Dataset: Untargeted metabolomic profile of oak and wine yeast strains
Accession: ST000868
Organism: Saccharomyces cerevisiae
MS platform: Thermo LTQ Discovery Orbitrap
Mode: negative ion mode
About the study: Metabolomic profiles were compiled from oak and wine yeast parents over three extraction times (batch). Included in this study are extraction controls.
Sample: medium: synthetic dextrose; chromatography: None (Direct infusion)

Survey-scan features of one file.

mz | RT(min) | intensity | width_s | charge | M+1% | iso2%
163.844 | 0.64 | 9.5e4 | 3 | - | - | -
163.861 | 0.64 | 9.4e4 | 7 | - | - | -
485.920 | 0.64 | 4.6e4 | 7 | - | - | -
357.003 | 0.64 | 3.8e4 | 4 | - | - | -
655.750 | 0.65 | 2.5e5 | 1 | - | - | -
163.912 | 0.65 | 8.1e4 | 2 | - | - | -
326.589 | 0.65 | 4.7e4 | 6 | - | - | -
182.931 | 0.65 | 1.9e4 | 4 | - | - | -
163.886 | 0.66 | 6.3e4 | 6 | - | - | -
655.192 | 0.67 | 2.0e5 | 3 | - | - | -
163.837 | 0.67 | 9.7e4 | 5 | - | - | -
72.791 | 0.67 | 4.1e4 | 3 | - | - | -
196.429 | 0.67 | 2.4e4 | 3 | - | - | -
655.263 | 0.68 | 3.5e5 | 2 | - | - | -
654.822 | 0.68 | 1.1e5 | 4 | - | - | -
72.813 | 0.68 | 8.1e4 | 4 | - | - | -
163.784 | 0.68 | 7.0e4 | 4 | - | - | -
72.796 | 0.68 | 5.1e4 | 3 | - | - | -
72.764 | 0.68 | 2.7e4 | 4 | - | - | -
654.980 | 0.68 | 1.2e5 | 4 | - | - | -
654.735 | 0.68 | 9.9e4 | 2 | - | - | -
163.817 | 0.68 | 9.8e4 | 5 | - | - | -
326.576 | 0.68 | 6.7e4 | 3 | - | - | -
655.935 | 0.68 | 5.9e4 | 3 | - | - | -
163.772 | 0.68 | 5.6e4 | 3 | - | - | -
655.248 | 0.69 | 3.8e5 | 4 | - | - | -
655.015 | 0.69 | 2.4e5 | 5 | - | - | -
655.076 | 0.69 | 2.2e5 | 4 | - | - | -
655.109 | 0.69 | 1.9e5 | 6 | - | - | -
163.760 | 0.69 | 3.5e4 | 3 | - | - | -
419.480 | 0.70 | 3.5e4 | 9 | - | - | -
171.139 | 0.70 | 3.2e4 | 3 | - | - | -
655.372 | 0.73 | 3.6e5 | 6 | - | - | -
